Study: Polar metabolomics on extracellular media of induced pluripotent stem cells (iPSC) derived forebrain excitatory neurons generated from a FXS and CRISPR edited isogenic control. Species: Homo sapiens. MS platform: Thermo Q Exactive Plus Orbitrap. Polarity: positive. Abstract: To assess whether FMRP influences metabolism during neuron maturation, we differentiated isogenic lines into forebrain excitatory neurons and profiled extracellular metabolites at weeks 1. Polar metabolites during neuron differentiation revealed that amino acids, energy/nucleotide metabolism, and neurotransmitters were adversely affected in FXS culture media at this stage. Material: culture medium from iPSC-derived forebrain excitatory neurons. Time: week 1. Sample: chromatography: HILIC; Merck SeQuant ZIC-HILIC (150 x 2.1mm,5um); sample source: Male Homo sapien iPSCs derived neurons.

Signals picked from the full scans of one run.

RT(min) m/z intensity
7.62 128.071 8.0e5
7.64 239.139 5.8e5
7.67 282.118 1.3e7
7.67 252.108 1.1e6
7.67 264.108 1.0e6
7.67 381.129 5.8e5
7.67 162.076 4.6e5
7.69 205.068 1.7e6
7.69 113.108 6.6e5
7.72 136.062 1.7e6
7.72 146.081 5.2e5
7.74 88.076 2.9e6
7.74 104.071 9.4e5
7.76 74.061 6.2e6
7.76 304.100 4.6e6
7.76 130.159 8.7e5
7.76 274.089 4.7e5
7.79 132.102 2.3e6
7.79 72.081 1.4e6
7.81 102.055 1.8e7
7.81 74.061 1.7e7
7.81 106.087 9.3e5
7.84 168.069 1.4e6
7.86 132.102 2.8e6
7.86 86.097 1.9e6
7.86 104.071 9.5e5
7.86 84.045 9.2e5
7.86 86.061 8.0e5
7.89 212.095 2.8e7
7.89 74.061 2.5e7
7.89 194.085 9.3e5
7.89 140.068 7.2e5
7.89 97.076 5.6e5
7.89 125.071 5.0e5
7.91 120.066 1.1e8
7.91 102.055 2.9e7
7.91 203.053 8.4e5
7.93 132.066 1.9e7
7.93 297.111 1.1e6
7.98 121.069 3.9e6
7.98 164.029 8.8e5
7.98 292.102 6.3e5
8.00 234.077 1.3e7
8.00 132.077 2.3e6
8.00 106.087 1.7e6
8.05 132.066 3.1e7
8.05 90.055 6.3e6
8.05 86.061 3.5e6
8.05 250.051 1.9e6
8.05 258.110 1.3e6
8.05 114.055 6.7e5
8.05 236.073 5.7e5
8.08 86.097 1.5e6
8.08 235.080 8.4e5
8.08 280.092 8.4e5
8.10 132.077 3.2e6
8.10 132.102 2.1e6
8.12 90.055 8.4e6
8.12 318.129 8.2e5
8.15 178.059 7.1e6
8.15 131.118 1.5e6
8.15 309.129 1.1e6
8.15 130.159 9.4e5
8.17 95.061 1.1e6
8.17 104.107 8.5e5
8.17 131.053 6.8e5
8.17 93.045 5.6e5
8.17 112.087 5.5e5
8.20 110.072 1.7e7
8.20 84.045 4.8e6
8.20 102.055 1.2e6
8.22 111.056 2.5e6
8.22 90.092 7.4e5
8.22 126.055 6.7e5
8.24 169.058 4.9e6
8.24 159.149 1.2e6
8.24 152.032 5.9e5
8.27 151.048 8.9e5
8.27 123.040 6.3e5
8.29 132.102 2.2e6
8.29 86.097 1.6e6
8.29 111.075 9.7e5
8.29 93.045 6.1e5
8.32 130.050 6.0e7
8.32 147.076 5.9e7
8.32 84.045 1.4e7
8.32 131.053 3.4e6
8.32 148.080 3.4e6
8.32 131.118 2.0e6
8.32 171.076 1.6e6
8.32 101.071 1.3e6
8.32 191.040 8.0e5
8.36 84.045 1.2e7
8.39 116.071 3.6e6
8.39 74.061 6.8e5
8.39 93.045 6.4e5
8.41 74.097 5.2e6
8.41 268.102 8.6e5
8.44 365.105 2.2e6
8.44 133.061 9.9e5
8.44 576.193 9.4e5
8.44 130.159 8.9e5
8.44 113.108 7.3e5
8.46 129.066 8.1e5
8.49 74.097 5.3e6
8.51 111.056 2.5e6
8.56 86.097 1.4e6
8.58 132.102 2.0e6
8.58 72.081 1.2e6
8.58 130.159 9.6e5
8.65 104.071 8.4e5
8.73 83.061 1.8e6
8.73 111.056 1.8e6
8.73 95.061 1.2e6
8.73 162.097 7.6e5
8.75 156.077 6.5e7
8.75 110.072 2.0e7
8.75 106.050 5.7e6
8.75 120.081 7.9e5
8.75 112.087 7.2e5
8.75 157.074 7.2e5
8.75 88.040 7.1e5
8.77 445.165 6.9e5
8.80 150.014 8.1e5
8.80 93.045 7.2e5
8.92 111.075 7.8e5
8.97 184.073 1.5e6
8.99 72.081 1.0e6
9.07 74.097 5.6e6
9.07 113.108 8.5e5
9.11 116.071 2.5e6
9.14 111.056 1.6e6
9.16 123.041 1.0e6
9.19 88.076 3.2e6
9.19 130.159 9.2e5
9.19 113.108 8.1e5
9.19 90.092 7.8e5
9.19 139.018 7.6e5
9.21 72.081 9.2e5
9.24 128.954 4.6e5
9.26 116.071 3.1e6
9.31 90.092 7.3e5
9.36 88.076 2.9e6
9.40 130.159 8.1e5
9.45 132.102 2.2e6
9.48 241.031 6.6e5
9.48 104.071 5.5e5
9.50 214.082 1.4e6
9.53 95.061 8.1e5
9.57 111.075 6.0e5
9.60 309.165 7.5e5
9.62 116.071 2.2e6
9.62 130.159 8.7e5
9.65 74.097 6.0e6
9.65 119.090 6.4e5
9.67 111.056 2.5e6
9.72 86.097 1.4e6
9.74 104.107 4.3e6
9.77 74.097 6.4e6
9.77 139.123 6.2e5
9.79 239.014 1.1e6
9.82 74.097 6.3e6
9.82 116.071 2.1e6
9.82 114.092 6.0e5
9.84 131.118 1.3e6
9.84 86.097 1.2e6
9.87 72.081 9.7e5
9.89 104.107 5.1e7
9.94 111.056 1.2e6
9.96 86.097 1.2e6
10.01 88.076 3.4e6
10.01 144.048 8.3e5
10.01 139.018 7.1e5
10.03 130.159 9.5e5
10.03 105.104 4.8e5
10.06 104.107 1.2e8
10.06 123.040 1.1e6
10.06 128.954 5.6e5
10.08 105.111 6.8e6
10.13 74.097 7.2e6
10.13 337.171 2.7e6
10.13 104.111 7.9e5
10.18 86.097 1.3e6
10.18 72.081 9.5e5
10.18 309.165 5.1e5
10.25 265.112 1.4e7
10.25 144.048 2.3e6
10.25 140.082 6.0e5
10.28 122.071 5.3e6
10.32 266.115 1.7e6
10.32 267.107 6.5e5
10.37 130.159 8.5e5
10.37 139.123 6.9e5
10.37 111.056 6.7e5
10.40 140.082 1.0e6
10.42 105.111 9.0e5
10.44 110.072 2.3e6
10.49 123.055 4.6e5
10.54 128.954 6.5e5
10.61 88.076 3.2e6
10.61 132.102 1.6e6
10.61 90.092 6.8e5
10.69 203.150 4.9e5
10.71 123.040 9.7e5
10.76 130.159 9.1e5
10.79 132.102 1.7e6
10.79 72.081 8.4e5
10.83 110.072 1.8e6
10.83 90.092 6.5e5
10.86 88.076 3.3e6
10.86 111.056 5.2e5
10.88 116.071 1.8e6
10.98 72.081 6.6e5
11.03 90.092 6.0e5
11.13 116.071 1.8e6
11.13 130.159 9.5e5
11.20 88.076 3.1e6
11.22 72.081 8.5e5
11.22 90.092 6.6e5
11.39 88.076 3.0e6
11.39 123.041 9.8e5
11.39 75.100 4.6e5
11.49 72.082 7.1e5
11.54 74.097 8.5e6
11.59 116.071 1.9e6
11.78 130.159 9.9e5
11.88 74.097 8.7e6
11.93 74.097 9.8e6
11.93 128.954 6.1e5
11.95 123.041 9.9e5
11.95 111.092 6.5e5
12.02 74.097 9.9e6
12.02 88.076 3.2e6
12.05 116.071 1.6e6
12.10 104.107 1.2e6
12.10 90.092 6.6e5
12.17 130.159 1.0e6
12.22 74.097 1.0e7
12.29 123.041 9.8e5
12.31 74.097 1.0e7
12.36 130.086 7.0e5
12.41 132.102 1.2e6
12.41 72.081 9.9e5
12.43 74.097 1.1e7
12.43 86.097 9.2e5
12.46 104.107 8.4e5
12.46 90.092 6.6e5
12.46 95.061 4.8e5
12.53 251.160 8.4e6
12.53 233.149 8.9e5
12.53 462.248 8.8e5
12.56 110.072 8.0e5
12.58 84.081 4.6e6
12.63 130.086 1.1e7
12.63 148.116 9.9e5
12.63 191.077 7.5e5
12.65 147.113 1.6e7
12.65 84.081 5.0e6
12.65 88.076 3.4e6
12.65 358.200 1.3e6
12.65 139.123 9.1e5
12.65 129.102 7.0e5
12.65 75.100 5.6e5
12.65 131.086 4.7e5
12.68 234.077 1.1e6
12.68 72.081 9.3e5
12.68 86.097 9.1e5
12.68 191.103 6.1e5
12.70 111.092 8.3e5
12.89 132.102 1.3e6
12.89 130.159 1.1e6
12.89 111.092 7.0e5
12.92 146.980 9.5e5
12.92 72.081 9.3e5
12.99 74.097 1.2e7
12.99 116.071 1.8e6
13.01 144.982 2.1e6
13.01 113.108 1.0e6
13.01 90.092 6.9e5
13.11 88.076 3.4e6
13.11 116.071 2.3e6
13.11 72.081 8.6e5
13.11 75.100 5.9e5
13.16 386.207 1.3e6
13.16 158.092 5.6e5
13.18 175.119 4.5e7
13.18 181.139 1.5e6
13.18 197.101 9.0e5
13.18 130.098 5.9e5
13.18 219.109 5.1e5
13.21 176.116 6.7e5
13.33 113.108 1.0e6
13.33 112.087 8.4e5
13.35 116.071 2.1e6
13.35 86.097 9.0e5
13.40 74.097 1.2e7
13.47 90.092 6.8e5
13.50 72.081 9.3e5
13.54 112.087 7.9e5
13.54 131.086 4.6e5
13.59 123.041 9.7e5
13.66 86.097 7.5e5
13.71 74.097 1.3e7
13.76 130.159 1.2e6
13.76 111.092 7.4e5
13.79 90.092 6.9e5
13.81 112.087 5.6e5
13.83 88.076 3.5e6
13.86 74.097 1.2e7
13.88 111.092 8.3e5
13.93 90.092 6.8e5
14.00 74.097 1.3e7
14.05 139.018 6.3e5
14.08 86.097 7.0e5
14.10 116.071 1.7e6
14.15 90.092 7.1e5
14.32 116.071 2.0e6
14.41 88.076 3.3e6
14.41 86.097 7.7e5
14.49 74.097 1.2e7
14.54 74.097 1.3e7
14.54 90.092 7.0e5
14.54 86.097 6.5e5
14.63 116.071 1.9e6
14.71 131.086 5.8e5
14.73 123.041 9.5e5
14.73 90.092 7.1e5
14.78 88.076 3.5e6
14.80 86.097 6.9e5
14.80 90.092 6.2e5
14.92 90.092 7.1e5
14.97 123.041 9.1e5
15.00 111.092 6.7e5
15.02 74.097 1.4e7
15.12 116.071 1.5e6
15.12 90.092 7.1e5
15.12 111.092 6.7e5
15.14 130.159 1.4e6
15.17 74.097 1.4e7
15.36 90.092 7.0e5
15.38 123.041 9.2e5
15.41 88.076 3.8e6
15.43 74.097 1.3e7
15.43 72.081 1.4e6
15.46 130.159 1.4e6
15.50 74.097 1.3e7
15.53 88.076 3.5e6
15.53 116.071 1.5e6
15.53 86.097 7.4e5
15.58 130.159 1.3e6
15.60 74.097 1.3e7
15.65 86.097 6.5e5
15.67 74.097 1.4e7
15.67 90.092 7.2e5
15.79 74.097 1.3e7
15.79 72.081 1.5e6
15.82 88.076 3.7e6
15.82 90.092 7.5e5
15.84 116.071 1.4e6
15.84 123.041 9.8e5
15.87 139.018 6.2e5
15.94 74.097 1.4e7
15.94 116.071 1.5e6
15.96 86.097 5.9e5
16.06 74.097 1.3e7
16.11 74.097 1.4e7
16.13 130.159 1.5e6
16.18 131.086 5.8e5
16.25 86.097 6.6e5
16.35 74.097 1.4e7
